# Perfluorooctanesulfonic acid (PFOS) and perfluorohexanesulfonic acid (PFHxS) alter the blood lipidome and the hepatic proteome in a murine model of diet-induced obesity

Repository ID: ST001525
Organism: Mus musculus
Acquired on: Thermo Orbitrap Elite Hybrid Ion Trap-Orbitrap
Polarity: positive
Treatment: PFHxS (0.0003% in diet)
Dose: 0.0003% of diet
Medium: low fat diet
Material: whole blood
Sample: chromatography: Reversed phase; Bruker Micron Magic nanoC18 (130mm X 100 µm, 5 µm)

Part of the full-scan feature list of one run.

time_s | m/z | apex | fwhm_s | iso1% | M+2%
1053 | 588.856 | 6.7e2 | 48 | - | -
1053 | 624.236 | 6.6e2 | 75 | - | -
1059 | 430.914 | 4.3e3 | 416 | - | -
1059 | 560.871 | 4.2e3 | 342 | - | -
1059 | 696.846 | 4.0e3 | 371 | - | -
1059 | 787.841 | 3.2e3 | 359 | - | -
1059 | 781.824 | 2.5e3 | 320 | - | -
1059 | 917.799 | 1.6e3 | 304 | - | -
1059 | 872.818 | 1.3e3 | 204 | - | -
1059 | 424.897 | 1.3e3 | 96 | - | -
1059 | 709.825 | 1.1e3 | 58 | - | -
1059 | 702.803 | 7.1e2 | 35 | - | -
1059 | 388.254 | 6.9e2 | 27 | - | -
1059 | 690.829 | 6.8e2 | 18 | - | -
1061 | 393.209 | 1.5e3 | 17 | - | -
1061 | 379.916 | 1.2e3 | 48 | - | -
1061 | 1002.776 | 8.4e2 | 37 | - | -
1061 | 1144.768 | 6.4e2 | 46 | - | -
1062 | 452.870 | 2.1e3 | 20 | - | -
1062 | 1053.774 | 1.3e3 | 104 | - | -
1062 | 362.025 | 9.2e2 | 57 | - | -
1064 | 430.888 | 6.5e3 | 20 | 11 | 97
1064 | 428.891 | 3.1e3 | 20 | - | -
1064 | 434.882 | 2.2e3 | 23 | - | -
1064 | 454.867 | 1.9e3 | 16 | - | -
1064 | 594.852 | 8.6e2 | 29 | - | -
1064 | 815.214 | 7.4e2 | 93 | 63 | -
1064 | 436.879 | 7.2e2 | 24 | - | -
1064 | 651.805 | 6.9e2 | 45 | 57 | -
1068 | 838.838 | 3.0e3 | 264 | - | -
1070 | 450.873 | 1.4e3 | 7 | - | -
1070 | 456.864 | 8.7e2 | 32 | - | -
1070 | 436.870 | 6.5e2 | 51 | - | -
1072 | 754.805 | 8.5e2 | 118 | - | -
1072 | 363.163 | 6.2e2 | 13 | - | -
1072 | 784.824 | 6.1e2 | 55 | - | -
1074 | 923.815 | 1.9e3 | 227 | - | -
1074 | 1059.791 | 1.2e3 | 166 | - | -
1074 | 394.301 | 7.7e2 | 29 | - | -
1074 | 419.316 | 6.8e2 | 41 | - | -
1075 | 702.863 | 3.1e3 | 309 | - | -
1075 | 787.781 | 6.7e2 | 29 | - | -
1077 | 839.783 | 6.0e2 | 38 | - | -
1078 | 469.081 | 6.0e2 | 10 | - | -
1081 | 657.822 | 6.9e2 | 131 | - | -
1083 | 708.820 | 6.2e2 | 82 | - | -
1097 | 670.174 | 6.4e2 | 29 | - | -
1097 | 475.003 | 6.4e2 | 14 | - | -
1099 | 724.831 | 6.9e2 | 36 | - | -
1102 | 411.222 | 1.4e3 | 13 | - | -
1102 | 576.844 | 6.3e2 | 59 | - | -
1105 | 433.204 | 3.6e3 | 13 | 22 | -
1113 | 393.210 | 6.2e3 | 10 | 19 | -
1113 | 371.228 | 4.4e3 | 10 | 21 | -
1113 | 388.254 | 3.2e3 | 10 | - | -
1113 | 392.288 | 7.5e2 | 12 | - | -
1120 | 614.179 | 7.2e2 | 77 | - | -
1122 | 962.779 | 6.0e2 | 49 | - | -
1128 | 436.879 | 6.2e2 | 13 | - | -
1130 | 760.822 | 1.1e3 | 108 | - | -
1130 | 821.820 | 6.7e2 | 43 | - | -
1135 | 566.888 | 3.4e3 | 337 | - | -
1135 | 407.189 | 1.0e3 | 7 | - | -
1135 | 618.830 | 1.0e3 | 16 | - | -
1136 | 402.233 | 7.1e2 | 10 | - | -
1136 | 566.828 | 6.6e2 | 25 | - | -
1138 | 369.122 | 7.5e2 | 54 | - | -
1138 | 1195.766 | 6.5e2 | 77 | - | -
1139 | 394.301 | 8.0e2 | 4 | - | -
1139 | 476.199 | 6.6e2 | 40 | - | -
1143 | 433.204 | 8.4e2 | 9 | - | -
1143 | 395.062 | 7.0e2 | 59 | - | -
1144 | 521.118 | 6.6e2 | 10 | - | -
1147 | 430.888 | 7.4e3 | 9 | - | -
1147 | 432.885 | 6.3e3 | 11 | - | -
1147 | 428.891 | 3.5e3 | 11 | - | -
1147 | 452.870 | 2.3e3 | 10 | - | -
1147 | 454.867 | 1.6e3 | 9 | - | -
1147 | 450.873 | 1.0e3 | 11 | - | -
1147 | 839.783 | 6.2e2 | 11 | - | -
1147 | 617.137 | 6.1e2 | 31 | - | -
1148 | 394.083 | 6.0e2 | 27 | - | -
1150 | 515.891 | 2.8e3 | 273 | - | -
1150 | 653.143 | 6.2e2 | 24 | - | -
1152 | 576.844 | 7.4e2 | 14 | - | -
1154 | 911.783 | 6.5e2 | 18 | - | -
1154 | 481.834 | 6.3e2 | 12 | - | -
1154 | 566.812 | 6.2e2 | 26 | - | -
1154 | 697.850 | 6.1e2 | 45 | - | -
1157 | 600.869 | 1.2e3 | 44 | - | -
1157 | 743.194 | 6.8e2 | 62 | - | -
1158 | 477.231 | 8.8e3 | 13 | 26 | -
1158 | 455.249 | 4.2e3 | 13 | 24 | -
1158 | 472.275 | 3.0e3 | 14 | 28 | -
1158 | 670.175 | 6.2e2 | 18 | - | -
1160 | 449.121 | 6.8e2 | 50 | - | -
1160 | 896.797 | 6.2e2 | 25 | - | -
1161 | 392.288 | 8.0e2 | 24 | - | -
1164 | 394.301 | 6.9e2 | 41 | - | -
1166 | 430.888 | 8.3e3 | 9 | - | -
1166 | 432.885 | 7.2e3 | 9 | - | -
1166 | 428.891 | 5.2e3 | 9 | - | -
1166 | 434.883 | 2.9e3 | 9 | - | -
1166 | 651.866 | 2.7e3 | 323 | - | -
1166 | 452.870 | 2.0e3 | 9 | - | -
1167 | 436.880 | 8.4e2 | 6 | - | -
1169 | 437.236 | 7.3e3 | 12 | 21 | -
1169 | 432.280 | 6.0e3 | 12 | 21 | -
1169 | 415.254 | 5.5e3 | 9 | 17 | -
1170 | 399.128 | 6.8e2 | 13 | - | -
1173 | 377.146 | 1.3e3 | 10 | - | -
1175 | 931.849 | 7.7e2 | 9 | - | -
1175 | 399.199 | 6.7e2 | 27 | - | -
1176 | 434.883 | 2.6e3 | 6 | - | -
1176 | 452.870 | 1.3e3 | 8 | - | -
1176 | 454.867 | 1.3e3 | 6 | - | -
1176 | 921.361 | 8.3e2 | 27 | - | -
1177 | 623.195 | 6.4e2 | 12 | - | -
1189 | 920.859 | 1.3e3 | 10 | - | -
1189 | 1008.794 | 9.3e2 | 43 | - | -
1191 | 446.260 | 6.2e2 | 11 | - | -
1193 | 451.215 | 7.3e2 | 7 | - | -
1198 | 477.231 | 1.4e3 | 12 | - | -
1198 | 573.850 | 7.0e2 | 10 | - | -
1200 | 537.858 | 9.3e2 | 52 | - | -
1200 | 455.249 | 7.8e2 | 18 | - | -
1203 | 494.253 | 1.1e3 | 7 | - | -
1203 | 450.873 | 1.1e3 | 9 | - | -
1205 | 516.301 | 9.1e3 | 15 | 23 | -
1205 | 655.122 | 6.3e2 | 25 | - | -
1206 | 431.891 | 7.3e2 | 27 | - | -
1208 | 521.257 | 1.2e4 | 15 | 26 | -
1208 | 499.275 | 7.7e3 | 15 | 25 | -
1212 | 394.083 | 7.2e2 | 43 | - | -
1212 | 521.118 | 6.5e2 | 80 | - | -
1214 | 464.894 | 9.5e2 | 36 | - | -
1214 | 536.328 | 7.3e2 | 9 | - | -
1216 | 481.262 | 1.1e4 | 10 | 23 | -
1216 | 476.307 | 1.0e4 | 10 | 20 | -
1216 | 459.280 | 8.5e3 | 10 | 27 | -
1216 | 567.833 | 6.2e2 | 42 | - | -
1218 | 369.122 | 7.5e2 | 15 | - | -
1218 | 449.121 | 6.9e2 | 61 | - | -
1221 | 760.822 | 6.7e2 | 58 | - | -
1222 | 523.140 | 6.2e2 | 8 | - | -
1224 | 430.888 | 5.7e3 | 13 | - | -
1224 | 432.885 | 3.7e3 | 13 | - | -
1224 | 428.891 | 2.8e3 | 12 | - | -
1224 | 434.882 | 2.0e3 | 28 | - | -
1224 | 452.870 | 1.4e3 | 12 | - | -
1224 | 371.316 | 1.4e3 | 17 | - | -
1224 | 454.868 | 1.3e3 | 11 | - | -
1224 | 640.284 | 1.1e3 | 16 | - | -
1224 | 394.301 | 9.9e2 | 18 | - | -
1224 | 667.222 | 9.1e2 | 15 | - | -
1225 | 580.124 | 7.1e2 | 31 | - | -
1227 | 788.845 | 6.3e2 | 30 | - | -
1232 | 350.987 | 7.3e2 | 26 | - | -
1233 | 645.849 | 2.7e3 | 411 | - | -
1233 | 594.852 | 8.9e2 | 55 | - | -
1235 | 452.881 | 2.0e3 | 386 | - | -
1235 | 509.874 | 1.4e3 | 114 | - | -
1235 | 376.899 | 1.1e3 | 59 | - | -
1235 | 588.856 | 6.4e2 | 87 | - | -
1237 | 373.105 | 8.8e2 | 40 | - | -
1237 | 566.828 | 6.8e2 | 14 | - | -
1241 | 495.241 | 1.1e3 | 9 | - | -
1241 | 490.286 | 8.5e2 | 10 | - | -
1243 | 418.033 | 7.7e2 | 67 | - | -
1244 | 655.122 | 6.2e2 | 19 | - | -
1246 | 381.022 | 1.6e3 | 21 | 27 | -
1246 | 516.301 | 1.5e3 | 15 | - | -
1246 | 499.275 | 1.3e3 | 18 | - | -
1249 | 590.945 | 6.7e2 | 31 | - | -
1251 | 600.869 | 1.2e3 | 97 | - | -
1251 | 400.231 | 8.6e2 | 10 | - | -
1251 | 475.003 | 7.6e2 | 87 | - | -
1251 | 703.808 | 7.2e2 | 139 | - | -
1251 | 544.118 | 6.6e2 | 23 | - | -
1252 | 580.354 | 9.6e2 | 13 | - | -
1252 | 392.288 | 6.8e2 | 10 | - | -
1254 | 355.086 | 1.7e3 | 24 | 24 | -
1254 | 726.920 | 9.5e2 | 22 | - | -
1254 | 724.831 | 8.3e2 | 92 | - | -
1259 | 520.333 | 1.5e4 | 11 | 25 | 5
1259 | 525.288 | 1.1e4 | 11 | 24 | -
1259 | 503.306 | 1.0e4 | 11 | 24 | -
1263 | 684.311 | 1.2e3 | 13 | - | -
1264 | 736.843 | 1.7e3 | 314 | - | -
1264 | 711.248 | 7.6e2 | 13 | - | -
1266 | 1189.749 | 6.3e2 | 53 | - | -
1272 | 821.820 | 7.7e2 | 39 | - | -
1272 | 648.849 | 6.0e2 | 94 | - | -
1274 | 481.834 | 7.1e2 | 25 | - | -
1274 | 644.316 | 6.2e2 | 18 | - | -
1277 | 400.230 | 6.0e2 | 12 | - | -
1278 | 428.205 | 1.6e3 | 13 | - | -
1284 | 534.312 | 1.0e3 | 11 | - | -
1284 | 685.844 | 9.7e2 | 36 | - | -
1284 | 760.220 | 7.2e2 | 79 | - | -
1290 | 565.283 | 2.4e3 | 18 | 30 | -
1290 | 543.301 | 2.3e3 | 15 | 34 | -
1290 | 560.328 | 2.0e3 | 13 | - | -
1290 | 625.282 | 6.7e2 | 10 | - | -
1292 | 453.344 | 1.1e3 | 16 | - | -
1293 | 428.891 | 3.1e3 | 16 | - | -
1295 | 430.888 | 5.2e3 | 18 | 11 | -
1298 | 547.333 | 1.2e4 | 11 | 32 | 7
1298 | 569.314 | 9.4e3 | 11 | 25 | -
1298 | 669.173 | 1.8e3 | 165 | - | -
1303 | 350.207 | 6.4e2 | 29 | - | -
1306 | 743.193 | 6.5e2 | 83 | - | -
1308 | 728.337 | 9.9e2 | 12 | - | -
1308 | 522.114 | 7.4e2 | 28 | - | -
1308 | 555.173 | 6.2e2 | 30 | - | -
1311 | 693.164 | 6.2e2 | 8 | - | -
1314 | 611.356 | 7.6e2 | 16 | - | -
1318 | 476.199 | 6.8e2 | 67 | - | -
1318 | 754.805 | 6.7e2 | 50 | - | -
1321 | 578.338 | 1.1e3 | 12 | - | -
1321 | 356.204 | 7.4e2 | 9 | - | -
1321 | 583.294 | 7.3e2 | 17 | - | -
1321 | 668.406 | 6.3e2 | 14 | - | -
1324 | 604.354 | 4.0e3 | 18 | 31 | -
1324 | 521.257 | 1.8e3 | 16 | 32 | -
1324 | 455.249 | 1.0e3 | 7 | - | -
1326 | 587.327 | 4.5e3 | 16 | 27 | -
1326 | 609.309 | 3.6e3 | 21 | 33 | -
1326 | 499.275 | 1.4e3 | 18 | - | -
1326 | 477.231 | 1.1e3 | 16 | - | -
1328 | 687.201 | 1.2e3 | 32 | - | -
1328 | 357.082 | 6.3e2 | 19 | - | -
1328 | 560.328 | 6.2e2 | 18 | - | -
1328 | 690.159 | 6.2e2 | 22 | - | -
1329 | 596.154 | 1.5e3 | 164 | - | -
1329 | 431.068 | 1.4e3 | 26 | - | -
1329 | 507.101 | 1.1e3 | 41 | - | -
1329 | 525.288 | 7.9e2 | 14 | - | -
1329 | 653.143 | 7.2e2 | 64 | - | -
1329 | 566.286 | 7.2e2 | 18 | - | -
1329 | 617.137 | 7.0e2 | 66 | - | -
1329 | 539.947 | 6.7e2 | 20 | - | -
1333 | 591.359 | 1.3e4 | 11 | 25 | 5
1333 | 613.340 | 8.7e3 | 11 | 31 | -
1333 | 577.126 | 7.9e3 | 247 | - | -
1333 | 594.157 | 6.3e3 | 273 | - | -
1333 | 667.176 | 4.9e3 | 157 | - | -
1333 | 449.114 | 1.9e3 | 430 | - | -
1333 | 741.195 | 1.8e3 | 170 | - | -
1333 | 759.222 | 1.3e3 | 22 | 66 | 33
1333 | 533.191 | 1.1e3 | 21 | - | -
1333 | 582.102 | 1.0e3 | 24 | - | -
1333 | 362.025 | 8.4e2 | 56 | - | -
1333 | 464.150 | 7.9e2 | 37 | - | -
1333 | 459.172 | 7.9e2 | 90 | - | -
1333 | 675.923 | 7.6e2 | 28 | - | -
1333 | 580.124 | 7.5e2 | 28 | - | -
1333 | 373.105 | 7.3e2 | 39 | - | -
1333 | 522.941 | 6.5e2 | 10 | - | -
1335 | 653.124 | 1.5e3 | 68 | 51 | 40
1335 | 607.210 | 1.2e3 | 22 | - | -
1335 | 590.945 | 1.0e3 | 30 | - | -
1335 | 540.160 | 1.0e3 | 129 | - | -
1335 | 862.894 | 8.8e2 | 19 | - | -
1335 | 475.003 | 8.4e2 | 18 | - | -
1335 | 357.061 | 7.0e2 | 10 | - | -
1337 | 355.085 | 5.2e3 | 26 | 22 | -
1337 | 595.154 | 4.1e3 | 369 | - | -
1337 | 651.145 | 2.0e3 | 67 | - | -
1337 | 454.970 | 1.6e3 | 21 | - | -
1337 | 394.301 | 9.5e2 | 14 | - | -
1337 | 614.178 | 8.9e2 | 35 | - | -
1337 | 689.158 | 8.4e2 | 32 | - | -
1337 | 485.044 | 8.0e2 | 13 | - | -
1337 | 419.316 | 7.8e2 | 18 | - | -
1337 | 732.937 | 7.0e2 | 18 | - | -
1337 | 816.215 | 6.2e2 | 74 | 64 | -
1337 | 469.329 | 6.1e2 | 41 | - | -
1337 | 523.304 | 6.0e2 | 30 | - | -
1338 | 593.158 | 1.4e4 | 552 | - | -
1338 | 432.885 | 6.9e3 | 6 | - | -
1338 | 448.116 | 5.2e3 | 95 | - | -
1338 | 452.870 | 2.6e3 | 8 | - | -
1338 | 454.867 | 2.3e3 | 6 | - | -
1338 | 414.269 | 2.3e3 | 45 | - | -
1338 | 441.297 | 1.8e3 | 25 | 42 | -
1338 | 356.073 | 1.7e3 | 76 | - | -
1338 | 425.287 | 1.5e3 | 29 | - | -
1338 | 601.087 | 1.2e3 | 37 | - | -
1338 | 450.873 | 1.0e3 | 4 | - | -
1338 | 726.920 | 9.2e2 | 18 | - | -
1338 | 456.864 | 8.8e2 | 38 | - | -
1338 | 670.174 | 8.5e2 | 56 | - | -
1338 | 436.880 | 8.0e2 | 30 | - | -
1338 | 431.892 | 7.6e2 | 44 | - | -
1338 | 466.140 | 7.2e2 | 42 | - | -
1338 | 868.911 | 6.8e2 | 22 | - | -
1338 | 392.287 | 6.6e2 | 31 | - | -
1340 | 579.106 | 5.5e3 | 1657 | - | -
1340 | 578.126 | 3.5e3 | 188 | - | -
1340 | 668.176 | 2.9e3 | 32 | - | -
1340 | 565.071 | 1.0e3 | 63 | - | -
1340 | 424.229 | 7.9e2 | 7 | - | -
1340 | 521.118 | 7.5e2 | 34 | - | -
1340 | 357.073 | 7.2e2 | 34 | - | -
1340 | 399.245 | 6.8e2 | 54 | - | -
1341 | 730.827 | 1.5e3 | 181 | - | -
1341 | 357.049 | 1.4e3 | 68 | - | -
1341 | 652.145 | 1.2e3 | 22 | - | -
1341 | 742.196 | 1.2e3 | 60 | - | -
1341 | 405.210 | 8.5e2 | 16 | - | -
1341 | 624.236 | 8.2e2 | 76 | - | -
1341 | 821.819 | 7.2e2 | 49 | - | -
1343 | 523.132 | 1.4e3 | 46 | - | -
1345 | 465.143 | 1.1e3 | 29 | - | -
1345 | 425.215 | 7.8e2 | 60 | - | -
1345 | 418.033 | 7.3e2 | 80 | - | -
1346 | 449.121 | 6.4e2 | 62 | - | -
1349 | 381.022 | 1.3e3 | 13 | - | -
1349 | 435.220 | 7.1e2 | 39 | - | -
1352 | 413.238 | 7.4e2 | 34 | - | -
1353 | 622.364 | 1.0e3 | 13 | - | -
1355 | 675.380 | 1.3e4 | 12 | 33 | 7
1355 | 430.888 | 8.3e3 | 7 | - | -
1355 | 428.891 | 4.0e3 | 7 | - | -
1355 | 434.882 | 2.7e3 | 7 | - | -
1355 | 543.301 | 2.1e3 | 12 | 44 | -
1355 | 499.275 | 1.3e3 | 16 | 28 | -
1355 | 357.167 | 1.0e3 | 9 | - | -
1355 | 360.175 | 9.3e2 | 29 | - | -
1355 | 627.319 | 8.7e2 | 13 | - | -
1355 | 469.106 | 6.2e2 | 21 | - | -
1357 | 697.362 | 1.1e4 | 15 | 38 | 7
1357 | 565.283 | 2.8e3 | 15 | - | -
1357 | 521.257 | 1.3e3 | 21 | - | -
1357 | 560.328 | 6.6e2 | 9 | - | -
1360 | 648.380 | 3.3e3 | 14 | 33 | -
1361 | 631.353 | 2.4e3 | 15 | 31 | -
1361 | 453.344 | 1.2e3 | 12 | - | -
1362 | 652.411 | 1.1e4 | 10 | 26 | 6
1362 | 635.385 | 4.7e3 | 10 | 29 | -
1365 | 657.367 | 3.5e3 | 10 | 30 | -
1365 | 481.262 | 6.8e2 | 15 | - | -
1365 | 608.386 | 6.1e2 | 7 | - | -
1367 | 446.242 | 9.0e2 | 24 | - | -
1368 | 454.867 | 1.2e3 | 19 | - | -
1368 | 457.233 | 1.0e3 | 15 | - | -
1368 | 443.765 | 8.7e2 | 19 | - | -
1371 | 435.251 | 9.8e2 | 25 | 60 | -
1377 | 424.897 | 7.4e2 | 55 | - | -
1377 | 497.251 | 6.9e2 | 12 | - | -
1385 | 360.207 | 1.6e3 | 12 | 49 | -
1385 | 604.354 | 9.5e2 | 12 | - | -
1385 | 1002.777 | 6.7e2 | 59 | - | -
1386 | 736.433 | 1.5e4 | 12 | 34 | 8
1386 | 741.388 | 6.7e3 | 11 | 37 | -
1386 | 719.406 | 5.9e3 | 12 | 45 | 9
1386 | 587.327 | 2.5e3 | 12 | 29 | -
1386 | 609.309 | 2.2e3 | 12 | 37 | -
1386 | 565.283 | 1.9e3 | 12 | 25 | -
1386 | 543.301 | 1.8e3 | 14 | 35 | -
1386 | 413.077 | 1.6e3 | 35 | 29 | -
1386 | 368.720 | 1.6e3 | 12 | - | -
1386 | 371.198 | 1.5e3 | 10 | - | -
1386 | 382.189 | 1.3e3 | 11 | - | -
1386 | 379.180 | 1.0e3 | 14 | - | -
1386 | 521.257 | 1.0e3 | 18 | - | -
1386 | 499.275 | 9.6e2 | 17 | - | -
1388 | 625.176 | 1.9e3 | 8 | 30 | -
1388 | 465.778 | 1.6e3 | 20 | - | -
1388 | 468.255 | 1.2e3 | 23 | 53 | -
1388 | 476.238 | 8.0e2 | 7 | - | -
1390 | 647.158 | 3.3e3 | 11 | 26 | -
1390 | 457.264 | 2.9e3 | 21 | 39 | -
1390 | 474.291 | 1.1e3 | 18 | - | -
1391 | 696.437 | 6.0e3 | 10 | 33 | -
1391 | 692.406 | 2.5e3 | 13 | 38 | -
1391 | 701.393 | 1.6e3 | 12 | - | -
1391 | 675.380 | 1.4e3 | 16 | - | -
1391 | 525.288 | 7.5e2 | 22 | - | -
1393 | 679.411 | 2.6e3 | 12 | 39 | -
1393 | 466.279 | 7.8e2 | 19 | - | -
1393 | 569.315 | 6.9e2 | 16 | - | -
1393 | 673.833 | 6.7e2 | 29 | - | -
1393 | 703.808 | 6.3e2 | 26 | - | -
1393 | 503.306 | 6.1e2 | 10 | - | -
1396 | 476.769 | 1.4e3 | 22 | 35 | -
1397 | 724.831 | 7.2e2 | 17 | - | -
1399 | 359.063 | 6.4e2 | 12 | - | -
1400 | 479.246 | 1.7e3 | 23 | - | -
1400 | 566.428 | 7.0e2 | 12 | - | -
1402 | 624.236 | 7.0e2 | 79 | - | -
1403 | 545.819 | 6.8e2 | 10 | - | -
1407 | 394.083 | 7.6e2 | 15 | - | -
1407 | 781.443 | 6.2e2 | 39 | - | -
1409 | 384.236 | 2.8e3 | 24 | 17 | -
1409 | 393.211 | 1.6e3 | 14 | 35 | -
1409 | 495.197 | 1.3e3 | 24 | - | -
1409 | 496.304 | 1.2e3 | 18 | - | -
1409 | 362.254 | 1.2e3 | 18 | - | -
